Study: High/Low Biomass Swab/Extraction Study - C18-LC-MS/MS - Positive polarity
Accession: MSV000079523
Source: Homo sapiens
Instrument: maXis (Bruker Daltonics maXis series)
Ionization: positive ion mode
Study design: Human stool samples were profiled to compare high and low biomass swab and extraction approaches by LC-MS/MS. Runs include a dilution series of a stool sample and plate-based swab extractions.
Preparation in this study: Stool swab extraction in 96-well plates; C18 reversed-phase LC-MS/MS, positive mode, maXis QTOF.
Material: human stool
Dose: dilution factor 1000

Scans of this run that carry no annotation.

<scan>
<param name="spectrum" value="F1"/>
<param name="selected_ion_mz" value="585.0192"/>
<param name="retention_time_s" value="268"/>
<mzs>133.086 177.112 89.060 144.077 124.081 102.067 166.089 188.104 80.054 146.094 199.095 221.139 525.291 437.233 349.186 393.207 196.087 199.126 155.099 210.121 178.116 152.064 481.264 134.089 287.148</mzs>
<intensities>100.0 46.1 37.0 32.7 23.7 21.9 13.9 12.1 10.9 10.9 8.8 8.5 7.8 7.4 6.0 5.6 5.6 5.6 5.5 5.5 5.4 5.1 5.1 4.9 4.8</intensities>
</scan>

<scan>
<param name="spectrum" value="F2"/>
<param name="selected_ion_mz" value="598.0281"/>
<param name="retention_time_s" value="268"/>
<mzs>133.086 177.113 144.077 89.060 102.067 166.089 124.081 188.101 221.137 146.093 437.239 210.117 232.129 168.106 525.287 134.088 113.060 393.211 265.162 155.099 551.302 375.204 199.094 481.262</mzs>
<intensities>100.0 59.5 46.4 46.0 34.1 31.5 24.1 20.7 17.8 11.1 10.9 10.9 10.4 9.7 9.5 8.9 8.4 8.1 7.8 7.4 6.8 6.6 6.4 6.3</intensities>
</scan>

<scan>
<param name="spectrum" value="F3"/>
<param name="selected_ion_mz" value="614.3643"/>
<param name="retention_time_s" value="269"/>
<mzs>133.086 177.112 144.077 89.060 124.080 166.090 102.068 188.103 221.138 146.093 210.115 80.054 265.164 232.130 393.208 437.236 134.089 243.121 155.100 168.106</mzs>
<intensities>100.0 72.0 50.7 46.8 41.2 38.9 27.7 24.1 23.0 16.7 14.9 13.7 12.1 11.3 10.6 10.4 9.6 9.6 9.5 9.1</intensities>
</scan>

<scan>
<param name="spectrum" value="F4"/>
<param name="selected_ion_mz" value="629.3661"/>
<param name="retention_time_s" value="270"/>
<mzs>133.086 177.112 144.077 102.067 166.089 188.103 210.116 124.080 221.138 89.059 155.098 146.093 254.139 174.075 168.107 243.119 131.073 375.202 525.285 349.186 232.129 134.090</mzs>
<intensities>100.0 93.0 51.5 49.8 36.3 36.0 33.9 33.0 31.7 31.5 18.9 16.8 15.6 15.2 13.0 11.6 11.6 10.2 10.1 9.9 9.8 8.8</intensities>
</scan>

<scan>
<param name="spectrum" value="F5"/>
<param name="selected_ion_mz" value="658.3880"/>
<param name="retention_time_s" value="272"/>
<mzs>133.087 177.111 144.077 89.059 166.090 102.068 188.103 221.139 124.079 210.117 331.177 146.094 155.096 80.054 254.141 265.163 232.128 175.095 117.091 287.144 613.339</mzs>
<intensities>100.0 75.9 57.0 48.6 40.3 26.9 23.8 19.9 15.1 15.1 14.4 13.9 12.4 11.8 10.4 9.9 9.8 9.4 9.3 9.0 9.0</intensities>
</scan>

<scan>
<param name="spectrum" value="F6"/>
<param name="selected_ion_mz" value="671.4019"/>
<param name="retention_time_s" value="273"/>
<mzs>133.086 177.111 166.090 144.077 232.131 89.060 221.138 188.102 102.067 210.115 243.120 175.092 80.055 437.234 124.082 137.060 174.071 146.093 155.097 331.167 391.194 107.072 276.157 657.360 222.143</mzs>
<intensities>100.0 74.4 68.3 62.6 41.3 33.9 31.0 29.1 17.4 16.4 14.7 14.0 13.9 12.4 11.8 11.1 10.8 10.2 9.7 9.3 9.3 8.9 8.9 8.8 8.7</intensities>
</scan>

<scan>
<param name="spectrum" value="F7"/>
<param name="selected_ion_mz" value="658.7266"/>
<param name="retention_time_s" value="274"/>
<mzs>133.086 177.112 89.061 144.077 102.066 166.090 168.106 155.098 188.102 146.093 199.097 178.121 221.140 124.079 347.173 613.354 117.056 174.073 165.115 226.138 439.281 80.054 175.090 265.168 348.181 120.046 201.074 463.250 159.108</mzs>
<intensities>100.0 68.4 60.3 57.6 39.5 34.5 33.4 32.1 32.1 31.4 30.1 27.6 25.3 24.9 23.1 21.8 20.8 19.5 18.4 18.4 18.2 17.9 17.5 17.3 17.3 16.8 16.8 16.6 16.4</intensities>
</scan>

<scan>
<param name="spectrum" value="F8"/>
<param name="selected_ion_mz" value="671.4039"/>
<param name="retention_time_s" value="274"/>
<mzs>133.086 177.113 89.059 166.090 175.092 144.077 155.097 210.116 221.137 188.103 102.068 481.259 124.080 437.233 113.063 122.066 331.183 178.117 419.220 219.120 199.127 232.127 134.088 353.215 117.098 80.056 371.229 103.072 111.076 320.884 613.334 276.155 287.152 181.065</mzs>
<intensities>100.0 91.5 66.4 61.3 45.7 45.1 37.7 36.0 34.0 32.3 31.5 27.9 27.7 27.2 24.7 24.3 23.4 22.3 20.6 19.8 19.4 19.3 18.9 18.9 18.7 18.1 17.9 17.7 17.2 16.4 16.4 15.3 14.9 14.5</intensities>
</scan>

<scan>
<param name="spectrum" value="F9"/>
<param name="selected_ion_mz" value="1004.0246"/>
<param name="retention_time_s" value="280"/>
<mzs>943.992 944.994 945.988 170.079 111.046 772.924 943.797 219.114 836.002 146.050 629.323 741.135 276.150 252.026 126.054 230.126 774.926 357.044 478.794 139.053 744.864 874.616 99.040 251.125 347.288 822.526 400.077 535.007 721.780 900.987 381.113 558.180 704.041 761.027 556.298 769.468</mzs>
<intensities>100.0 56.3 25.1 16.1 11.2 10.9 10.9 10.6 10.6 10.3 10.1 9.7 9.5 9.4 9.2 9.1 8.7 8.6 8.6 8.3 8.3 8.3 8.1 8.1 8.1 8.0 7.8 7.8 7.7 7.7 7.5 7.5 7.5 7.5 7.2 7.2</intensities>
</scan>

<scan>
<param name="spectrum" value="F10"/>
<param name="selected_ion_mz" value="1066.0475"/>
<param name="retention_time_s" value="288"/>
<mzs>145.046 943.995 380.278 129.103 583.109 631.473 472.191 206.043 357.038 714.975 830.034 363.128 944.997 107.967 944.070 844.870 377.195 638.778 145.088 261.133 850.804 1004.522 705.834 921.081 133.064 899.363 298.164 312.056 702.137 595.677 121.084 240.083 309.162 804.240 886.697 159.063</mzs>
<intensities>100.0 73.3 13.4 13.2 12.9 12.9 12.1 11.8 11.1 11.1 11.1 10.8 10.6 10.1 9.9 9.8 9.6 9.6 9.3 9.1 9.1 9.1 8.9 8.9 8.8 8.8 8.4 8.4 8.4 8.3 8.1 8.1 8.1 7.9 7.9 7.8</intensities>
</scan>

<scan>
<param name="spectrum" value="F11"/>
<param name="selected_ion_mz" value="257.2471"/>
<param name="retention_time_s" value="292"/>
<mzs>98.986 152.977 134.961 154.972 116.994 87.045 84.960 167.090 136.962 136.099 254.995 140.980 124.060 83.962 153.017 136.930 197.035 198.108 201.049 179.024 161.126 170.052 171.031 230.119 181.065 109.033 93.036 214.216 111.010 207.086 215.116 218.958 189.061 102.981 196.113 199.083</mzs>
<intensities>100.0 22.2 18.9 18.0 16.6 15.7 13.6 11.6 11.5 10.9 10.9 10.6 10.2 10.1 9.9 9.5 9.5 9.5 9.5 9.3 9.0 9.0 9.0 9.0 8.8 8.6 8.5 8.5 8.3 8.3 8.3 8.1 7.8 7.6 7.6 7.6</intensities>
</scan>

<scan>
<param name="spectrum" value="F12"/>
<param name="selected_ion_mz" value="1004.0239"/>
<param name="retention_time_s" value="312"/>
<mzs>943.990 944.991 155.052 441.839 361.724 622.727 212.085 411.086 769.347 790.348 143.062 837.877 761.043 313.111 703.018 195.104 618.276 791.573 745.841 136.077 664.282 355.078 834.773 543.390 582.669 663.416 944.268 296.156 771.571 548.905 871.151 923.491 240.084 753.101 926.617 340.244</mzs>
<intensities>100.0 32.7 13.0 9.7 9.3 8.9 8.7 8.6 8.2 8.2 7.9 7.9 7.8 7.7 7.7 7.4 7.4 7.4 7.3 7.1 7.1 7.0 7.0 6.9 6.9 6.9 6.9 6.7 6.7 6.6 6.6 6.6 6.5 6.5 6.5 6.3</intensities>
</scan>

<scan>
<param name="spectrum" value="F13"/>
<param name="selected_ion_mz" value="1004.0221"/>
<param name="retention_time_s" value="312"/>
<mzs>943.992 944.998 145.052 945.990 739.475 788.896 295.158 422.736 658.637 722.838 673.350 732.609 164.117 186.107 601.461 795.364 214.027 678.928 788.572 858.907 927.101 170.082 240.062 375.225 729.840 821.004 814.251 945.630 515.119 661.799 945.092 843.006 380.089 217.138 248.119 531.280</mzs>
<intensities>100.0 24.7 11.1 8.6 8.1 7.7 7.6 7.5 7.3 7.3 7.2 7.0 6.9 6.6 6.5 6.5 6.0 5.9 5.9 5.8 5.6 5.5 5.5 5.5 5.5 5.5 5.3 5.3 5.2 5.2 5.2 5.1 5.0 4.9 4.9 4.9</intensities>
</scan>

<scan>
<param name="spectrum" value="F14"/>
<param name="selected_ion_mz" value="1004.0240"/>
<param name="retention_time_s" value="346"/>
<mzs>943.989 944.991 249.110 319.105 136.075 676.650 367.803 107.973 401.103 946.007 799.129 842.873 480.039 736.380 281.230 818.761 221.008 311.253 203.050 805.690 774.178 546.155 696.313 212.091 254.098 769.826 161.017 732.210 126.901 444.693 686.985 826.984 946.583 770.852 823.974 999.482</mzs>
<intensities>100.0 33.8 12.8 11.2 10.2 9.8 9.4 9.2 9.2 9.2 9.1 8.9 8.8 8.7 8.5 8.5 8.1 8.1 7.9 7.9 7.8 7.7 7.7 7.5 7.4 7.4 7.2 7.2 7.1 7.1 7.1 7.1 7.1 7.0 7.0 7.0</intensities>
</scan>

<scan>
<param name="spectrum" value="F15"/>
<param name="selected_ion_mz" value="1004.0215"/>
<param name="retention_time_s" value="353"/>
<mzs>943.992 944.986 393.219 943.742 186.091 758.779 107.052 316.207 380.950 806.678 130.086 814.960 812.918 437.198 257.152 107.969 544.902 145.050 199.176 250.105 651.955 438.220 770.648 271.112 318.030 474.142 814.676 891.826 213.083 214.227 830.779 942.857 946.012 188.084 254.097 778.877</mzs>
<intensities>100.0 21.2 13.6 13.3 12.2 11.9 10.9 10.8 10.6 10.6 10.3 10.3 10.0 9.8 9.5 9.4 9.4 9.0 9.0 9.0 8.9 8.6 8.6 8.4 8.4 8.2 8.2 8.2 8.1 8.1 8.1 8.1 8.1 7.9 7.9 7.9</intensities>
</scan>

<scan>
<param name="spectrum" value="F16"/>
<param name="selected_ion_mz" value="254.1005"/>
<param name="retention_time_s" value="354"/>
<mzs>98.986 172.096 134.963 159.017 116.995 152.971 81.958 87.048 105.006 128.046 186.050 121.032 87.044 116.004 196.065 112.076 201.946 160.004 133.098 170.096 171.112 144.060 158.924 236.906 97.991 101.064 160.088 170.985 135.006 231.073 150.070 149.017 154.938 93.068 148.010 190.039</mzs>
<intensities>100.0 17.6 15.5 13.3 13.1 12.1 9.5 9.5 9.5 9.5 9.4 9.0 8.9 8.9 8.9 8.6 8.6 8.3 8.2 8.1 8.1 7.5 7.5 7.5 7.4 7.4 7.4 7.3 7.1 7.1 7.0 6.9 6.9 6.8 6.8 6.8</intensities>
</scan>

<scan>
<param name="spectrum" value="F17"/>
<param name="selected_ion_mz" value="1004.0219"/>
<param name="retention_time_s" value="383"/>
<mzs>943.993 944.996 254.103 945.996 174.043 211.131 136.072 217.068 553.843 198.069 512.541 82.944 80.948 850.697 172.099 773.587 125.032 164.051 176.092 331.120 936.537 200.108 212.091 335.137 662.739 759.781 865.444 931.809 533.995 559.599 562.768 249.128 316.151 579.051 827.985 649.966</mzs>
<intensities>100.0 28.0 15.8 10.6 9.7 9.4 9.3 9.3 9.1 9.0 9.0 8.7 8.5 8.5 8.2 8.2 8.1 8.1 7.9 7.8 7.8 7.6 7.6 7.6 7.6 7.6 7.6 7.6 7.5 7.5 7.5 7.4 7.4 7.4 7.4 7.2</intensities>
</scan>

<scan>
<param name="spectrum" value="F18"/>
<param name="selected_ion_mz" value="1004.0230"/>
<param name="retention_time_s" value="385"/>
<mzs>943.994 944.988 573.867 899.888 558.687 83.022 789.437 701.579 918.706 621.091 757.542 800.046 125.063 207.075 343.221 366.131 243.211 789.778 181.017 322.220 612.067 697.032 771.758 309.219 753.646 213.095 666.127 945.416 249.181 301.148 633.829 472.805 792.048 958.425 490.897 172.100</mzs>
<intensities>100.0 33.5 12.3 10.9 10.6 9.8 9.7 9.4 9.3 9.1 8.9 8.3 8.2 8.2 8.2 8.0 7.9 7.9 7.8 7.8 7.6 7.6 7.6 7.5 7.5 7.4 7.4 7.4 7.2 7.2 7.2 7.1 7.1 7.1 6.9 6.8</intensities>
</scan>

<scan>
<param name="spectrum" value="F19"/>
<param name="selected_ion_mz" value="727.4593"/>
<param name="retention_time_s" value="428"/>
<mzs>727.456 528.784 98.996 301.133 268.975 253.122 347.169 380.786 429.333 605.799 459.810 469.896 491.183 658.941 229.869 552.753 107.961 463.702 516.920 486.699 495.745 647.221 248.081 254.094 427.116 581.828 186.120 227.203 492.011 263.096 476.937 560.586 724.205 336.846 588.696 652.995</mzs>
<intensities>100.0 13.7 11.0 10.5 9.9 9.7 9.4 9.4 9.3 9.3 9.1 8.7 8.7 8.5 8.2 8.2 8.1 8.1 8.1 7.9 7.9 7.9 7.8 7.8 7.8 7.8 7.7 7.7 7.7 7.5 7.5 7.5 7.5 7.4 7.4 7.4</intensities>
</scan>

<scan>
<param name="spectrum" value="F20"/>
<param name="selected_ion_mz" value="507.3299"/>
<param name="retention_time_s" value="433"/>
<mzs>507.328 172.098 112.054 362.988 363.211 397.171 323.281 152.898 214.117 169.201 445.280 323.249 139.144 147.000 171.066 196.899 379.124 193.087 195.006 342.183 164.923 231.833 499.239 205.978 461.240 133.083 451.185 233.081 251.253 350.816 396.992 401.230 217.059 322.217 426.135 321.211</mzs>
<intensities>100.0 17.7 12.7 12.3 12.0 12.0 11.4 10.4 10.3 10.1 9.9 9.7 9.5 9.5 9.2 8.6 8.6 8.5 8.5 8.5 8.4 8.4 8.4 8.2 8.2 8.1 8.1 8.0 8.0 8.0 8.0 8.0 7.8 7.8 7.8 7.7</intensities>
</scan>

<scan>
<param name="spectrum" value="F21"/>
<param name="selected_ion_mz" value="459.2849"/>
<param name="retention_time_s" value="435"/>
<mzs>339.220 357.230 321.212 415.185 340.223 358.235 399.183 376.248 375.240 165.090 399.261 331.211 355.213 360.247 379.171 134.074 400.195 253.160 212.882 183.036 324.125 172.139 254.970 237.975 244.916 345.235 377.237 385.206 339.844 219.052 309.180 258.071 353.241 371.240 417.185 271.937</mzs>
<intensities>100.0 88.8 67.9 34.5 30.6 30.0 21.8 20.9 20.7 18.1 17.9 17.5 17.5 17.0 16.2 16.0 15.9 14.6 14.0 13.6 13.4 13.1 13.1 12.9 12.3 11.9 11.9 11.9 11.8 11.6 11.6 11.2 11.2 11.2 11.2 11.0</intensities>
</scan>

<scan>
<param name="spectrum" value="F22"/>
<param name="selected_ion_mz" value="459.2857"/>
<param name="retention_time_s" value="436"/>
<mzs>339.219 357.231 321.210 165.091 340.224 345.237 358.236 322.210 375.246 399.248 341.230 355.211 456.819 398.186 248.228 376.256 230.974 279.084 321.272 349.009 87.049 340.266 356.216 131.090 250.164 188.895 216.992 317.205 457.272 98.978 263.083 341.856 155.050 191.177 172.097 149.093</mzs>
<intensities>100.0 51.8 40.8 36.9 34.5 22.9 21.9 18.1 15.6 15.0 14.3 13.2 13.2 12.6 12.0 11.4 10.8 10.2 10.2 9.9 9.8 9.6 9.6 9.4 9.4 9.2 9.2 9.2 9.2 9.1 9.1 9.1 8.7 8.7 8.6 8.2</intensities>
</scan>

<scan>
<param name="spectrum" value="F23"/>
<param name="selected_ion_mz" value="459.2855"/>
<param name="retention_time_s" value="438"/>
<mzs>339.221 357.230 340.221 375.245 321.211 355.217 165.092 322.212 337.202 358.233 356.217 359.240 345.236 257.110 323.207 457.339 417.268 132.986 297.245 124.115 172.139 376.245 85.101 91.056 172.919 221.880 346.244 399.253 231.122 272.137 245.084 397.183 356.270 294.939 399.196 338.187</mzs>
<intensities>100.0 99.7 49.2 46.1 40.9 34.6 23.1 17.9 16.8 16.7 16.1 15.6 15.3 14.5 14.5 14.0 13.9 13.0 12.2 11.9 11.9 11.7 11.3 11.1 11.1 11.1 10.8 10.8 10.7 10.7 10.3 10.3 10.2 9.9 9.9 9.6</intensities>
</scan>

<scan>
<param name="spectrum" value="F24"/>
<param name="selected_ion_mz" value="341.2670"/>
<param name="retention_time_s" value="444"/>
<mzs>341.267 163.077 107.089 198.066 132.976 257.153 161.010 183.118 202.899 306.947 159.118 147.123 212.123 175.046 185.059 179.184 189.094 211.206 259.119 216.076 218.864 139.001 175.997 300.858 145.042 224.985 253.936 280.115 225.042 167.118 339.240 331.218 95.081 157.051 201.074 235.912</mzs>
<intensities>100.0 18.1 14.6 14.6 13.1 13.1 11.9 11.9 11.9 11.8 11.6 11.4 11.2 11.0 11.0 10.8 10.8 10.6 10.6 10.4 10.4 10.3 10.3 9.7 9.5 9.5 9.5 9.5 9.3 9.1 9.1 9.0 8.8 8.8 8.8 8.8</intensities>
</scan>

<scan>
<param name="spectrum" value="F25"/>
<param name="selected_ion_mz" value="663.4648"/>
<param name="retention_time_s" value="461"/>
<mzs>663.467 485.704 291.230 129.108 464.824 497.056 503.137 196.977 314.978 274.958 324.891 586.157 331.167 384.882 661.397 371.912 470.732 488.978 489.945 163.113 347.873 327.232 364.250 443.118 487.164 133.084 277.174 308.767 492.876 357.280 365.917 489.198 579.136 645.063 158.073 359.108</mzs>
<intensities>100.0 6.9 6.0 5.7 5.1 5.0 4.8 4.7 4.7 4.5 4.2 4.2 4.2 4.2 4.2 4.1 4.1 4.0 4.0 3.9 3.9 3.9 3.9 3.9 3.9 3.8 3.8 3.8 3.8 3.7 3.7 3.7 3.7 3.7 3.6 3.6</intensities>
</scan>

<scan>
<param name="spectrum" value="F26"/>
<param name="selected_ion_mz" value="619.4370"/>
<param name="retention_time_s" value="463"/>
<mzs>619.441 540.001 145.049 448.280 291.022 387.163 475.987 283.117 346.806 492.925 617.320 243.899 561.321 598.601 426.956 357.017 169.139 436.925 117.086 460.872 481.860 103.002 304.274 278.948 339.350 374.320 427.301 173.107 322.216 323.191 338.830 561.198 98.913 288.177 311.263 423.140</mzs>
<intensities>100.0 6.3 5.8 5.7 5.7 5.3 5.3 5.3 5.1 5.1 5.1 5.0 5.0 5.0 4.9 4.8 4.7 4.7 4.6 4.6 4.6 4.5 4.5 4.5 4.5 4.5 4.5 4.4 4.4 4.4 4.4 4.4 4.3 4.3 4.3 4.3</intensities>
</scan>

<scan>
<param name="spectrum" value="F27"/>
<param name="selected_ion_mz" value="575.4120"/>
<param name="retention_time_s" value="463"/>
<mzs>575.412 247.205 146.090 348.938 513.324 193.122 256.900 397.345 232.935 184.967 206.983 290.893 424.359 415.203 98.976 397.928 436.256 485.590 344.836 381.128 403.116 266.986 267.155 407.956 418.934 444.848 389.863 535.098 173.134 262.954 273.904 297.107 354.838 268.111 298.243 314.921</mzs>
<intensities>100.0 8.4 5.9 5.6 5.4 5.1 4.8 4.8 4.7 4.6 4.6 4.5 4.4 4.3 4.1 4.1 4.1 4.0 3.8 3.8 3.8 3.8 3.8 3.8 3.8 3.8 3.7 3.7 3.6 3.6 3.6 3.6 3.6 3.5 3.5 3.5</intensities>
</scan>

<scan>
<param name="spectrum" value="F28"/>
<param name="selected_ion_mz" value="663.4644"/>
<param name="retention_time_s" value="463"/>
<mzs>663.462 373.213 83.021 107.969 411.803 177.106 381.260 284.024 505.991 175.159 440.669 85.107 407.835 414.669 359.892 147.080 329.808 376.315 457.822 172.093 398.737 194.074 254.151 556.062 453.798 557.094 475.211 660.392 437.137 562.612 617.434 342.907 493.759 510.868 527.090 589.333</mzs>
<intensities>100.0 13.1 11.0 10.8 10.6 10.4 9.5 9.4 9.3 9.1 9.1 9.0 8.9 8.9 8.6 8.2 8.2 8.2 8.2 8.0 8.0 7.9 7.9 7.9 7.8 7.8 7.6 7.6 7.5 7.5 7.5 7.4 7.4 7.4 7.4 7.4</intensities>
</scan>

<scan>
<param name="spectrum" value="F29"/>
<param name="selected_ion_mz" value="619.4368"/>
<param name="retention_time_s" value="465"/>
<mzs>619.438 172.093 578.768 453.189 215.186 617.413 121.069 431.713 462.239 487.278 173.102 326.068 304.926 371.142 217.003 394.927 399.671 247.211 301.152 410.139 428.884 359.259 436.115 515.317 339.207 486.090 462.757 367.155 387.076 515.981 558.015 338.062 340.284 222.053 223.985 344.175</mzs>
<intensities>100.0 11.6 9.4 8.8 8.6 8.6 8.3 7.8 7.7 7.6 7.4 7.4 7.3 7.2 6.9 6.9 6.8 6.7 6.7 6.7 6.6 6.5 6.5 6.5 6.4 6.4 6.3 6.1 6.1 6.1 6.1 6.0 6.0 5.9 5.9 5.9</intensities>
</scan>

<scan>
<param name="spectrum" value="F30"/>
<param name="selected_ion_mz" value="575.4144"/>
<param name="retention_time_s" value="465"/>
<mzs>575.414 303.186 267.163 87.045 159.015 287.992 285.181 346.238 264.126 369.027 369.192 211.093 149.095 184.073 268.112 239.093 415.842 273.145 435.132 246.124 299.910 186.112 255.097 292.897 308.914 428.798 366.150 376.732 343.037 406.840 451.979 573.834 161.078 504.244 282.920 261.133</mzs>
<intensities>100.0 19.0 11.2 8.2 8.0 7.5 7.4 7.3 7.2 6.7 6.6 6.4 6.3 5.9 5.9 5.9 5.8 5.7 5.7 5.6 5.6 5.5 5.5 5.4 5.4 5.4 5.3 5.3 5.1 5.1 5.1 5.1 5.0 5.0 4.9 4.8</intensities>
</scan>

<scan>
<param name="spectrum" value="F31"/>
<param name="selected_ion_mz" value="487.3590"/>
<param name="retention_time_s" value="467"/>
<mzs>487.361 172.098 254.099 485.357 303.107 415.353 341.051 177.053 346.059 204.969 292.906 357.220 218.967 265.958 208.080 210.049 241.085 175.005 347.966 304.742 311.291 252.895 256.079 348.879 346.221 364.231 329.029 367.879 246.103 166.092 172.128 212.117 256.117 322.991 346.881 198.988</mzs>
<intensities>100.0 17.6 12.5 6.4 6.2 5.7 5.4 5.3 5.3 5.2 5.2 5.2 5.1 5.1 5.0 4.9 4.9 4.8 4.8 4.6 4.6 4.6 4.6 4.6 4.5 4.5 4.4 4.4 4.3 4.3 4.3 4.3 4.3 4.3 4.3 4.2</intensities>
</scan>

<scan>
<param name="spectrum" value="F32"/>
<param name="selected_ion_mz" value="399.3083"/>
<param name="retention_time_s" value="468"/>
<mzs>399.310 254.102 297.221 172.100 183.015 224.083 313.207 303.181 202.982 219.208 284.215 316.207 123.117 200.063 368.276 145.074 281.254 348.144 202.068 222.915 228.079 214.961 216.158 396.372 181.049 226.084 285.176 317.191 311.298 332.348 380.321 256.875 339.268 338.197 198.103 359.180</mzs>
<intensities>100.0 16.0 9.9 9.1 8.1 8.0 8.0 7.7 7.0 6.8 6.6 6.6 6.5 6.3 6.2 6.1 6.1 6.1 5.9 5.9 5.8 5.7 5.7 5.6 5.5 5.5 5.5 5.5 5.4 5.4 5.4 5.3 5.2 5.1 5.0 5.0</intensities>
</scan>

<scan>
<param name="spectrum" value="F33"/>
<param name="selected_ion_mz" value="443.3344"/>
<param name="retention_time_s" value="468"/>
<mzs>443.335 172.099 212.092 140.152 168.089 213.091 261.165 329.036 191.114 271.043 190.096 167.039 285.175 383.098 359.248 172.979 360.175 206.003 208.063 215.127 242.050 295.199 401.270 156.984 173.095 283.161 138.135 377.323 108.988 158.087 268.164 304.961 355.224 186.107 189.168 256.060</mzs>
<intensities>100.0 15.8 9.7 8.5 7.8 7.1 7.1 7.1 7.0 6.7 6.6 6.5 6.5 6.5 6.4 6.3 6.3 6.2 6.2 6.2 6.1 6.1 6.1 5.9 5.9 5.9 5.7 5.7 5.6 5.6 5.6 5.6 5.6 5.4 5.4 5.4</intensities>
</scan>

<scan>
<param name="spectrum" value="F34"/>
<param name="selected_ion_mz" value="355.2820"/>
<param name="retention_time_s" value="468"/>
<mzs>355.281 285.175 97.101 295.199 182.123 286.181 303.188 297.142 189.119 305.203 308.314 252.168 149.078 270.006 99.061 215.104 114.130 264.934 234.936 171.154 178.094 191.123 199.027 273.151 310.341 187.068 173.108 199.193 241.870 308.216 310.121 313.171 265.890 144.978 197.857 214.096</mzs>
<intensities>100.0 24.6 18.9 16.4 15.7 14.3 14.3 13.0 12.3 12.0 12.0 11.8 11.6 11.6 11.4 11.4 11.2 11.2 10.9 10.5 10.2 10.2 10.2 10.2 10.2 10.0 9.8 9.8 9.8 9.8 9.8 9.8 9.6 9.5 9.5 9.5</intensities>
</scan>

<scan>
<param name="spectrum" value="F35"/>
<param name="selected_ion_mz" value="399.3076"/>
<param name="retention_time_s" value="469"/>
<mzs>399.310 172.096 210.961 254.132 183.015 265.177 162.066 241.104 303.180 232.099 135.002 170.998 372.197 337.193 236.986 164.979 223.040 256.859 275.915 219.047 357.243 238.884 132.990 144.995 189.105 212.088 339.233 186.064 359.207 230.989 254.096 318.162 202.105 225.039 281.904 311.225</mzs>
<intensities>100.0 12.5 12.4 12.1 9.9 9.0 8.8 8.8 8.6 8.5 8.3 8.3 8.3 8.1 7.9 7.5 7.5 7.5 7.5 7.4 7.3 7.2 7.0 7.0 7.0 7.0 7.0 6.9 6.9 6.8 6.8 6.8 6.6 6.6 6.6 6.6</intensities>
</scan>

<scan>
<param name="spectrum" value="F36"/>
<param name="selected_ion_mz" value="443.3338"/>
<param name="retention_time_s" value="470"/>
<mzs>443.333 172.097 130.089 307.229 341.243 359.267 252.140 80.946 212.088 242.139 338.856 205.100 285.176 260.982 360.142 86.061 248.097 161.055 258.135 335.184 134.962 166.998 287.122 359.195 152.064 254.104 166.138 363.170 186.118 217.083 303.174 109.096 161.126 212.123 239.133 177.043</mzs>
<intensities>100.0 18.0 16.2 12.3 11.5 11.4 8.8 8.0 8.0 7.7 7.7 7.6 7.4 7.3 7.3 7.2 7.2 7.1 7.1 7.1 6.8 6.8 6.8 6.8 6.7 6.7 6.6 6.6 6.5 6.5 6.4 6.3 6.3 6.3 6.3 6.2</intensities>
</scan>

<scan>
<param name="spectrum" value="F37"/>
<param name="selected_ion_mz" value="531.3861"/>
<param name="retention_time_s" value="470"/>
<mzs>531.386 172.096 87.047 121.071 98.980 298.112 307.257 335.015 173.084 203.980 273.030 278.175 132.990 101.058 277.165 391.117 145.098 267.084 421.225 434.055 134.983 288.181 339.229 141.022 215.055 239.090 429.235 296.902 302.239 326.029 340.219 177.030 240.080 258.052 300.086 359.210</mzs>
<intensities>100.0 39.6 10.5 10.0 9.1 9.1 9.1 9.1 8.8 8.7 8.6 8.6 8.4 8.3 8.3 8.3 8.0 8.0 8.0 7.9 7.7 7.7 7.7 7.4 7.4 7.4 7.4 7.3 7.3 7.3 7.3 7.1 7.1 7.1 7.1 7.0</intensities>
</scan>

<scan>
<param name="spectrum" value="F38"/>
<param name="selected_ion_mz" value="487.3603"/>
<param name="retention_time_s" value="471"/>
<mzs>487.358 172.097 485.110 254.104 186.110 267.177 194.078 298.816 141.057 419.174 292.899 250.161 151.009 342.841 216.091 100.079 165.086 168.860 161.131 380.092 361.149 485.038 460.437 123.048 217.050 325.228 173.076 233.130 255.103 274.876 359.233 259.167 406.127 463.197 374.859 468.307</mzs>
<intensities>100.0 26.6 16.6 15.4 11.7 10.7 10.3 9.6 9.1 9.1 8.3 8.2 8.0 8.0 7.9 7.6 7.5 7.4 7.3 7.3 7.2 7.2 7.0 6.9 6.9 6.9 6.8 6.8 6.8 6.8 6.8 6.7 6.7 6.6 6.5 6.5</intensities>
</scan>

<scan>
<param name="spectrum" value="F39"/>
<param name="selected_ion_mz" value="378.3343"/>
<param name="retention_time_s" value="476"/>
<mzs>378.333 172.098 338.226 268.297 343.177 281.230 138.058 193.112 248.961 124.020 331.223 97.104 158.948 187.953 335.206 254.102 311.137 157.944 334.358 236.967 329.895 160.972 261.021 213.007 227.090 307.201 280.148 162.058 156.136 296.203 291.236 295.198 339.229 240.916 248.178 249.170</mzs>
<intensities>100.0 13.2 8.8 8.4 8.2 7.9 7.7 7.7 7.7 7.6 7.6 7.5 7.5 7.5 7.5 7.4 7.4 7.3 7.3 7.0 7.0 6.9 6.9 6.7 6.7 6.7 6.6 6.4 6.3 6.3 6.2 6.2 6.2 6.1 6.0 6.0</intensities>
</scan>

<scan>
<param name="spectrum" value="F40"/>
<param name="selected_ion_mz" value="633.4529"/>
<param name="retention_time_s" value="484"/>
<mzs>633.452 378.335 368.802 95.085 326.237 254.107 310.997 314.075 370.293 326.057 585.315 424.679 373.240 630.709 324.995 531.242 228.894 309.166 351.261 351.288 545.203 156.131 233.075 377.237 432.019 255.138 269.105 616.264 305.263 378.845 419.276 438.144 492.171 631.420 233.911 242.938</mzs>
<intensities>100.0 19.4 14.5 13.8 13.8 11.8 11.8 11.5 11.5 11.3 11.3 11.0 10.8 10.8 10.6 10.4 10.2 10.2 10.2 10.1 10.1 9.9 9.9 9.9 9.9 9.7 9.7 9.5 9.4 9.4 9.4 9.4 9.4 9.4 9.2 9.2</intensities>
</scan>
